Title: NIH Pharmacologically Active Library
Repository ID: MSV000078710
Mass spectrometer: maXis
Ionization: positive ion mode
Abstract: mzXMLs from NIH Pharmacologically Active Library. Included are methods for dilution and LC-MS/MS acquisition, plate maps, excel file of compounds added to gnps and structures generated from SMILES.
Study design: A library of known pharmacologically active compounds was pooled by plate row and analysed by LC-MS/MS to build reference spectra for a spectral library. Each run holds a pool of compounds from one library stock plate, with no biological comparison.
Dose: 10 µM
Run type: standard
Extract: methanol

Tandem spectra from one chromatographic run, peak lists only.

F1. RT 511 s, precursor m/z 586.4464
strong (>30%): 474.3129 418.2528 362.1865 306.1241
medium (5-30%): 530.3779 475.3213 251.0719 282.1697 419.2595 363.1892

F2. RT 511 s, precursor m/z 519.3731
strong (>30%): 519.3669 407.2400 184.8912
medium (5-30%): 516.3278 340.1810 517.3674 264.1640 228.1443 441.3588 191.1089

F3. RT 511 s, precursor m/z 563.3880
strong (>30%): 561.3818 561.4116 560.3777 474.3582 131.9981 541.5517 519.3297 104.9382 300.1789 185.8871

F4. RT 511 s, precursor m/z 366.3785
strong (>30%): 284.2961
medium (5-30%): 285.2971 282.2315 297.1350 144.0989 200.1977 107.9856 163.0417 194.0863 200.1665

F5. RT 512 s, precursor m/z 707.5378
strong (>30%): 122.0964 474.3128 530.3773 418.2551
medium (5-30%): 123.0970 475.3264 124.0881 362.1833 306.1270 586.4395

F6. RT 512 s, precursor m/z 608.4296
strong (>30%): 285.0064 400.9872 147.0662 299.0624 203.0829 501.4664 341.0217 344.9768 605.4328 413.0156

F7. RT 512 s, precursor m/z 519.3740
strong (>30%): 407.2443 408.2477 517.3751 210.1056 517.3090
medium (5-30%): 321.6920 403.2494 433.1597 295.1173 359.3820

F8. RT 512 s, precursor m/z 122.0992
strong (>30%): 106.0664 107.0738 122.0972
medium (5-30%): 46.9285 92.0584 108.0729 120.0829 103.9252 107.0939

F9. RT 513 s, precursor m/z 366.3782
strong (>30%): 284.2958 285.2995 135.1237 295.2233 96.9472 126.0861 233.1494 309.1339 137.1020 184.8887

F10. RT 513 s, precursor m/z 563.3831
strong (>30%): 561.3811 561.4160 158.9643 226.9553 466.3636 301.8291 216.1256 286.1668 519.0804 219.1792

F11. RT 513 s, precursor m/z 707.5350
strong (>30%): 122.0976 474.3138 418.2522
medium (5-30%): 530.3712 123.0938 475.3199 226.9549 586.4362 124.0968 531.3710

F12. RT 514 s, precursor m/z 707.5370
strong (>30%): 122.0969 474.3162
medium (5-30%): 123.1025 362.1852 418.2488 530.3798 531.3679 475.3188 705.9909 124.0897

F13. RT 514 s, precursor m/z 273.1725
strong (>30%): 185.1207 198.1267 66.0884 109.8862 226.1283 116.0970 154.0680 196.1099 244.1154 194.1499

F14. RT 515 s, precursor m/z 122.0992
strong (>30%): 106.0665 107.0722
medium (5-30%): 61.9268 107.0281 94.0668 76.0157 50.9601 108.0809 92.0528 116.0499

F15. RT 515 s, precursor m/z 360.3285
strong (>30%): 358.3108 342.2755 343.2780 107.9484 198.1303 240.1176 344.2788 258.1783 286.1536 284.1169

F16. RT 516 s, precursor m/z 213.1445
strong (>30%): 183.0883 115.0551 200.1075 196.1165 197.1126 184.0943 116.0692
medium (5-30%): 169.0792 171.1076 144.0829

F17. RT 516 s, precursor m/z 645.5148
strong (>30%): 608.4179 226.9512 272.0172
medium (5-30%): 213.1691 499.1609 197.9707 636.4106 643.4357 291.1105 474.2973

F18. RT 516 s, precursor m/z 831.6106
strong (>30%): 158.9582 719.4590 253.1439 555.2914 186.1259 487.8205 788.3416 525.3436 719.4410 807.5632

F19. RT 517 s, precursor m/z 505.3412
strong (>30%): 505.3391
medium (5-30%): 503.3226 259.1321 245.9194 200.8740 496.3192 183.0757 129.9867 398.4005 266.9694

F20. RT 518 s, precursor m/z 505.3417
strong (>30%): 505.3407 257.9704 503.3494
medium (5-30%): 423.3904 160.1045 97.0394 161.0200 503.3032 503.5146 262.9070

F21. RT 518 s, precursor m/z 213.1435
strong (>30%): 183.0928 156.0855 200.0990 198.1075 172.1159
medium (5-30%): 169.0731 185.1010 186.1246 159.0912 182.0860

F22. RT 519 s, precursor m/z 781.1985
strong (>30%): 563.3779 779.5104 310.1218 771.2628 779.5014 133.0152 245.1522 778.8537 779.0315 515.3376

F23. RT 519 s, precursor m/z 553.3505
strong (>30%): 497.2831 498.2805
medium (5-30%): 122.0935 442.2133 441.2095 235.0447 551.3534 174.0106 385.1543 129.9877

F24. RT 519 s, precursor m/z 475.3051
strong (>30%): 251.0465 473.3520 363.1707 307.1028 455.7829
medium (5-30%): 132.0941 473.4031 100.1121 122.0979 308.1092

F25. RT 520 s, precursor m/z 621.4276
strong (>30%): 619.4251 146.9367 619.7466 530.4456 207.2079 128.9518 184.8844 268.8589 317.0522 619.4597

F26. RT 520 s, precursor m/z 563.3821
strong (>30%): 563.3770
medium (5-30%): 226.9438 561.3719 184.8859 227.0213 556.7604 310.3041 184.0897 268.3044 561.3282

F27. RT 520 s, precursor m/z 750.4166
strong (>30%): 709.3748 711.3788 710.3735
medium (5-30%): 712.3856 694.3506 693.3423 226.9536 695.3386 655.2951 693.3818

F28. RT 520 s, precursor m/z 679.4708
strong (>30%): 677.4382 677.4703 620.4008 163.1459 133.1071 305.0919 519.3687 465.8571 635.4069 641.4465

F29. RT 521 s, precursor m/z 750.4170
strong (>30%): 709.3825 710.3845 711.3812
medium (5-30%): 712.3795 695.3615 694.3521 693.3474 713.3868 521.2057 655.3056

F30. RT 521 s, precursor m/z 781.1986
strong (>30%): 286.0072 778.5859 430.1048 480.3287 175.1412 695.0146 407.1000 207.0362 223.0619 285.0176
